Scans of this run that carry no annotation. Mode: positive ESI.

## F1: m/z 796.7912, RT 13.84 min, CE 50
peak_mz,Height
567.102,100.00
606.602,97.37
671.378,97.25

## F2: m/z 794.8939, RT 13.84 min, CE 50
peak_mz,Height
93.308,79.69
165.504,100.00
255.495,86.96
342.284,97.71
346.532,92.68
346.724,92.53
562.245,95.17

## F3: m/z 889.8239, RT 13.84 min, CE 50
peak_mz,Height
469.461,96.42
580.267,90.30
631.811,100.00
818.360,98.76

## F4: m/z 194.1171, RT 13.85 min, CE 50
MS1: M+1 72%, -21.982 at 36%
peak_mz,Height
58.065,31.10
107.049,24.71
135.044,100.00
194.118,56.01

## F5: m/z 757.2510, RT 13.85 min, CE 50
peak_mz,Height
667.885,100.00

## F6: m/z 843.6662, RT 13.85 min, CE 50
peak_mz,Height
959.487,98.88
1148.273,100.00

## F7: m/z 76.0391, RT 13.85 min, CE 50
peak_mz,Height
43.075,53.71
57.349,43.36
65.228,44.07
76.040,100.00

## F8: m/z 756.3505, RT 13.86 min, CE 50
peak_mz,Height
84.081,90.82
110.072,100.00
174.166,92.43
533.515,93.21

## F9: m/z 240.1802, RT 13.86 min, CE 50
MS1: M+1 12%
peak_mz,Height
61.293,100.00
63.008,80.66
144.843,83.20
169.976,84.28

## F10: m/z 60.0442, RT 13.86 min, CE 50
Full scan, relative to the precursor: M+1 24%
peak_mz,Height
43.018,35.42
60.044,100.00

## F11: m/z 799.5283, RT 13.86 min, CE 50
peak_mz,Height
401.921,79.32
422.136,83.78
453.957,80.06
522.359,82.03
532.104,87.91
615.546,94.27
626.286,84.73
670.938,100.00
705.604,81.50
767.409,80.54

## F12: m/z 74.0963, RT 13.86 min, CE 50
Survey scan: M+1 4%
peak_mz,Height
46.065,10.84
74.096,100.00

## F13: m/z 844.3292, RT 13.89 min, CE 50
peak_mz,Height
401.836,85.72
413.779,84.31
414.317,76.91
419.797,87.33
554.275,83.73
593.362,88.75
603.873,83.92
613.919,85.66
658.012,79.29
783.190,100.00

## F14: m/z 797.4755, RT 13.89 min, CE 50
peak_mz,Height
654.361,100.00

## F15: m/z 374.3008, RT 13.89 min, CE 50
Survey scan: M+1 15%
peak_mz,Height
137.282,100.00
152.877,84.33
174.137,99.02
231.264,88.04

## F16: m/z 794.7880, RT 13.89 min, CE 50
peak_mz,Height
163.260,95.07
457.495,100.00

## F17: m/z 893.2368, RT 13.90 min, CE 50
peak_mz,Height
530.452,81.41
828.935,100.00

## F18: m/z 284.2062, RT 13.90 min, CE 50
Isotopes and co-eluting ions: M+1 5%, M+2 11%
peak_mz,Height
51.522,94.68
54.427,82.76
58.500,79.79
67.721,95.31
129.253,90.28
159.417,100.00

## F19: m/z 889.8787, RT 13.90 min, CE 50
peak_mz,Height
441.655,100.00

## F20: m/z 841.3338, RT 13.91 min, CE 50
peak_mz,Height
553.310,67.48
637.316,39.36
654.361,100.00
656.373,44.97
749.441,38.60
767.436,52.00
772.432,41.75
791.424,42.04
795.412,46.92
820.477,43.14

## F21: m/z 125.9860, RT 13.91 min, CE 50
peak_mz,Height
41.726,58.50
62.324,59.67
82.317,59.72
84.960,94.58
108.044,100.00

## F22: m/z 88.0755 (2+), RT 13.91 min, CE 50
peak_mz,Height
43.018,27.15
43.054,9.73
70.065,51.37
71.049,11.51
78.992,8.14
88.076,100.00
123.072,9.57
161.747,8.28

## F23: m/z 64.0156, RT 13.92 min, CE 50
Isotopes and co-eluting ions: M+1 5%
peak_mz,Height
46.651,81.88
47.919,90.53
50.063,79.69
59.689,100.00

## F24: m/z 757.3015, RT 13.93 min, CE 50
peak_mz,Height
658.970,100.00
713.159,97.70

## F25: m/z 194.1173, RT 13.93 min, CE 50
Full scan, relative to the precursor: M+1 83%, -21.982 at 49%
peak_mz,Height
58.065,33.13
64.054,10.10
107.049,31.86
135.044,100.00
194.118,64.65

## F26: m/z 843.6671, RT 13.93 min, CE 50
peak_mz,Height
522.173,100.00

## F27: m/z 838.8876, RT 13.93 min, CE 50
peak_mz,Height
110.072,100.00
337.161,63.62
338.864,61.43
793.292,58.98

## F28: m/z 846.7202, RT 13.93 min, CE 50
peak_mz,Height
1105.703,100.00
4630.617,97.12

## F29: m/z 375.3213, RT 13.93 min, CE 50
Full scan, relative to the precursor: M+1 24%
peak_mz,Height
66.391,86.33
68.196,82.62
82.674,97.31
92.624,84.42
98.440,76.37
109.563,100.00
165.479,95.36
169.909,86.47

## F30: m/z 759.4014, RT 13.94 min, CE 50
peak_mz,Height
420.736,96.70
678.475,100.00
711.722,95.64

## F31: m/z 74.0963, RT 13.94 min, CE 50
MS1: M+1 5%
peak_mz,Height
46.065,11.41
74.096,100.00

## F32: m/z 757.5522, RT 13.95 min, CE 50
peak_mz,Height
498.267,100.00

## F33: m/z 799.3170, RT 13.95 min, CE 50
peak_mz,Height
422.953,100.00

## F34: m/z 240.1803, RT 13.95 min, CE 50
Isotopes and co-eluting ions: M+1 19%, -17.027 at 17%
peak_mz,Height
56.336,87.60
73.732,73.00
74.881,80.42
88.813,95.36
89.546,91.06
97.589,100.00
140.341,78.61
205.687,85.21
214.188,87.84

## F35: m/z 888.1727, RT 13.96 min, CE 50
peak_mz,Height
95.018,74.51
104.679,58.01
110.071,100.00
113.160,61.52

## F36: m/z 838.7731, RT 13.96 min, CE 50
peak_mz,Height
88.689,67.38
108.366,69.48
110.071,100.00
110.323,75.10
140.984,66.75
144.585,81.54
279.519,83.54
299.963,88.62

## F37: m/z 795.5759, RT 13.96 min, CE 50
peak_mz,Height
110.070,86.77
218.162,100.00
463.956,93.26
475.288,91.65
525.171,98.10

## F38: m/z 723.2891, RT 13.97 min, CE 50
peak_mz,Height
83.061,37.87
84.080,75.00
110.072,100.00
133.828,39.28
199.124,37.43
306.930,36.82
337.141,35.99

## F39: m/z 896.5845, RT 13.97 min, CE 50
peak_mz,Height
862.715,100.00

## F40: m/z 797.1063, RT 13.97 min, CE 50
peak_mz,Height
469.762,48.36
553.309,89.16
558.028,42.46
570.303,50.34
636.846,66.11
637.333,64.11
654.360,100.00
729.390,43.48
750.427,44.92
767.444,66.16

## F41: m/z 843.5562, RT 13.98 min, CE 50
peak_mz,Height
593.991,100.00
642.396,95.46

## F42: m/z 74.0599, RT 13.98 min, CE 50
peak_mz,Height
46.065,100.00
74.060,6.06

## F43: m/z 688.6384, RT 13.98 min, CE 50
peak_mz,Height
84.053,39.21
84.081,72.66
86.096,49.73
110.072,100.00
176.136,43.19

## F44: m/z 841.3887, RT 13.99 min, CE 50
peak_mz,Height
524.247,26.59
538.229,25.42
637.327,25.29
654.358,85.06
728.901,28.00
767.443,100.00
768.452,28.39
773.426,33.45
795.407,28.37
820.476,31.64

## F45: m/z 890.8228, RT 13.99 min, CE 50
peak_mz,Height
524.244,32.15
553.313,31.45
654.356,96.44
655.360,48.78
749.438,29.64
767.445,100.00
772.426,27.81
813.436,31.91
842.461,31.74
866.505,41.89

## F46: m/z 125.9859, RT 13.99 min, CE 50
peak_mz,Height
45.223,38.60
54.722,39.40
79.244,35.25
84.960,100.00
89.197,40.89
108.044,62.84

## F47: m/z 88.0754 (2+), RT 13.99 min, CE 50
peak_mz,Height
43.018,25.44
44.606,6.57
46.818,6.85
52.196,7.25
54.666,6.88
58.627,6.70
59.553,6.54
70.065,45.70
77.360,7.01
88.076,100.00

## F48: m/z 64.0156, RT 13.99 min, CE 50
peak_mz,Height
40.282,89.06
42.090,88.77
44.969,87.70
45.402,97.36
45.881,87.40
46.258,100.00
46.282,93.26
50.720,86.87
51.875,90.67
60.950,93.51

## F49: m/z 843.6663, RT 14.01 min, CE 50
peak_mz,Height
451.868,100.00

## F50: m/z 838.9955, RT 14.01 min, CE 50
peak_mz,Height
94.871,78.56
110.071,100.00
120.080,76.22
138.146,67.92
142.043,68.21
206.970,73.19
621.404,83.98

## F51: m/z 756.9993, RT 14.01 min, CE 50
peak_mz,Height
724.631,100.00

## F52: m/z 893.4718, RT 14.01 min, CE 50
peak_mz,Height
893.448,100.00
2498.057,92.53
2859.624,97.41

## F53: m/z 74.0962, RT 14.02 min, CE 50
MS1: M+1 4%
peak_mz,Height
46.065,10.05
74.096,100.00

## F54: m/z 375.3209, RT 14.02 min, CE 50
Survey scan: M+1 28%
peak_mz,Height
228.423,100.00
344.313,82.71

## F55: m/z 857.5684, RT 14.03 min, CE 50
peak_mz,Height
110.071,100.00
120.082,38.01
129.103,67.24
163.011,22.39
314.222,20.04
647.706,19.40

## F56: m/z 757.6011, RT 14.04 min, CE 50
peak_mz,Height
756.517,85.06
757.353,100.00
757.506,73.83
767.448,56.05
1375.297,60.99
1688.916,60.35
4817.429,69.09

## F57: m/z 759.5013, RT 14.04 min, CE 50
peak_mz,Height
505.973,100.00

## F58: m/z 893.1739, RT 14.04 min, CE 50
peak_mz,Height
860.913,100.00

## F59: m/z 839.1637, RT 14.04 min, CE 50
peak_mz,Height
94.039,77.88
110.071,100.00
147.867,69.04
467.910,67.33
792.617,68.90

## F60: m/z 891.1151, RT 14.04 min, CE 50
peak_mz,Height
527.800,36.04
553.305,38.65
654.361,99.61
655.359,46.36
693.393,50.93
749.437,32.10
767.447,100.00
775.441,36.67
807.424,33.74
820.486,39.53

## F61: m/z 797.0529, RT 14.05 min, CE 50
peak_mz,Height
493.930,42.29
525.260,55.30
553.310,66.74
654.362,88.36
749.455,70.02
767.438,100.00
768.469,53.92
797.058,94.36

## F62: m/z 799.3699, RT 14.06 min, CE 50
peak_mz,Height
799.289,100.00
1522.631,59.23

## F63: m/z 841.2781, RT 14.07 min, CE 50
peak_mz,Height
467.186,24.51
553.317,42.48
620.850,25.00
637.338,32.20
654.364,74.37
655.357,34.35
749.450,29.91
750.423,25.22
767.438,100.00
772.423,26.27

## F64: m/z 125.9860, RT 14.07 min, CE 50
peak_mz,Height
46.588,49.73
52.076,52.44
84.959,100.00
94.772,71.14
108.044,95.75

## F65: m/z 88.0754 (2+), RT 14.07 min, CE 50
peak_mz,Height
43.018,14.26
45.297,8.81
62.194,8.62
70.065,58.40
80.895,10.00
88.076,100.00
94.759,8.13
112.088,8.03
139.198,7.32
163.058,8.81

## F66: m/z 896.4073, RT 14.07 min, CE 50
peak_mz,Height
420.145,73.54
767.447,100.00

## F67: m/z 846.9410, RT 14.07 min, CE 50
peak_mz,Height
965.510,73.49
1011.448,72.46
1061.608,83.94
5408.142,100.00

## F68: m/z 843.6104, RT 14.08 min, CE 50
peak_mz,Height
420.642,100.00
452.423,90.13

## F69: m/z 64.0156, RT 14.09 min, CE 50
peak_mz,Height
45.976,79.88
56.383,100.00

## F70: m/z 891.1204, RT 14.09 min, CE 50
peak_mz,Height
400.161,34.23
553.310,60.94
637.319,54.39
654.358,100.00
655.362,55.86
728.385,35.38
767.446,100.00
840.453,38.16
866.504,35.99
867.510,42.04

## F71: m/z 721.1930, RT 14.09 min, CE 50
peak_mz,Height
657.062,100.00

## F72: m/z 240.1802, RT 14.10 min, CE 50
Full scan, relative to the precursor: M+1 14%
peak_mz,Height
52.388,78.22
84.829,83.59
95.043,76.81
100.587,74.32
104.964,73.54
112.597,86.87
228.436,100.00

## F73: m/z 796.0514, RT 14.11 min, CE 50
peak_mz,Height
400.695,91.41
508.992,100.00

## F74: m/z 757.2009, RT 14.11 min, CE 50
peak_mz,Height
522.508,62.17
593.335,75.83
654.365,100.00
738.875,72.77

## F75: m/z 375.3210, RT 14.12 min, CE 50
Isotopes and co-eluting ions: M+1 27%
peak_mz,Height
52.802,75.78
64.221,73.78
66.380,75.78
109.380,72.56
118.740,84.47
228.417,100.00
267.953,94.04

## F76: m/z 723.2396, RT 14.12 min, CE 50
peak_mz,Height
84.081,48.85
86.096,54.64
110.071,100.00
120.081,39.43
129.103,27.86
270.198,27.86
322.789,30.15
341.834,27.78
516.817,27.88
636.093,26.34

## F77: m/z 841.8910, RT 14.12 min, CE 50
peak_mz,Height
468.196,55.76
553.312,45.34
637.327,38.75
654.358,75.05
749.442,97.07
767.440,100.00
838.192,51.03

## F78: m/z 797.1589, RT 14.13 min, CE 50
peak_mz,Height
445.215,48.95
451.276,36.16
553.309,43.19
563.305,43.31
654.360,100.00
655.365,47.31
656.364,43.55
749.439,44.51
767.437,79.49
791.421,47.17

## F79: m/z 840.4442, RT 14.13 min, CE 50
peak_mz,Height
654.360,100.00

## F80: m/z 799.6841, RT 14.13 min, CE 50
peak_mz,Height
574.027,100.00

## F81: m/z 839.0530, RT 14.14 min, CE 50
peak_mz,Height
100.107,39.60
110.072,100.00
187.104,40.62
286.836,42.36
341.240,51.07
544.648,44.51

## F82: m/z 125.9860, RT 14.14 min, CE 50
peak_mz,Height
84.960,98.05
99.359,65.97
108.045,100.00

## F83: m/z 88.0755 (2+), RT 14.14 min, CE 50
peak_mz,Height
43.018,18.30
49.961,6.70
58.297,7.27
60.450,7.18
70.065,49.63
71.049,8.94
71.449,6.98
88.076,100.00
90.122,7.66
148.653,7.28

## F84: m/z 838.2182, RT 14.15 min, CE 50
peak_mz,Height
94.071,91.26
110.071,100.00
154.242,74.56
209.322,73.83
642.220,84.91

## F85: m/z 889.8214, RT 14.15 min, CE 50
peak_mz,Height
412.942,100.00
418.651,97.73
438.838,94.73

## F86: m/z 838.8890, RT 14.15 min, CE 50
peak_mz,Height
92.823,45.31
110.071,100.00
120.167,39.62
185.680,39.87
228.421,45.51

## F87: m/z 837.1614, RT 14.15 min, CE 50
peak_mz,Height
95.986,44.12
110.071,100.00
113.068,46.12
119.125,60.40
120.081,57.13
212.892,45.68

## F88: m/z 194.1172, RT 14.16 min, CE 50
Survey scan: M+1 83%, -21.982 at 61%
peak_mz,Height
58.065,28.86
107.049,33.50
135.044,100.00
165.829,10.19
194.118,60.35

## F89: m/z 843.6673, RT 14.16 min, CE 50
peak_mz,Height
546.959,100.00
652.206,95.07

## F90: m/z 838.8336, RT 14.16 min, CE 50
peak_mz,Height
110.071,100.00
120.081,54.64
201.084,47.02
242.818,54.64

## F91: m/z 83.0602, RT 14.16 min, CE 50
peak_mz,Height
42.034,100.00
83.060,23.27

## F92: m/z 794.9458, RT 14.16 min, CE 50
peak_mz,Height
228.424,100.00
266.770,83.94
274.573,86.33

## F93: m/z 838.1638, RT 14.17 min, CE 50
peak_mz,Height
109.930,59.42
110.071,97.07
141.773,54.35
228.422,100.00

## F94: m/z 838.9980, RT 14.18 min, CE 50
peak_mz,Height
105.077,43.92
110.071,100.00
120.081,44.07
129.103,49.73
140.187,38.43
248.064,42.70

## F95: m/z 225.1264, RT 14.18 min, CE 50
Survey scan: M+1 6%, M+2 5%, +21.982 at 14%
peak_mz,Height
58.065,100.00
135.918,23.91
168.069,79.64
172.216,29.32
225.128,57.37

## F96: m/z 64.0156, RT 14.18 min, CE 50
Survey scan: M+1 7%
peak_mz,Height
52.877,100.00
57.523,78.96
58.977,79.30

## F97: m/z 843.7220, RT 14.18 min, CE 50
peak_mz,Height
575.915,53.91
840.548,100.00

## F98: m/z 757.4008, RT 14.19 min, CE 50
peak_mz,Height
654.365,100.00

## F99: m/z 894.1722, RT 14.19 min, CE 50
peak_mz,Height
894.798,96.48
1700.374,86.04
4475.083,100.00
5068.752,97.12

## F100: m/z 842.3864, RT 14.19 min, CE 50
peak_mz,Height
448.197,96.90
461.197,100.00

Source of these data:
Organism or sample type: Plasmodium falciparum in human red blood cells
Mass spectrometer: Thermo Orbitrap Exploris 240
Run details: strain: PfD7-GFP; time: 12 h; treatment: vehicle (DMSO); health: infected; material: red blood cells; chromatography: HILIC; Atlantis Premier BEH Z-HILIC (100 x 2.1mm, 1.7um)
Dataset: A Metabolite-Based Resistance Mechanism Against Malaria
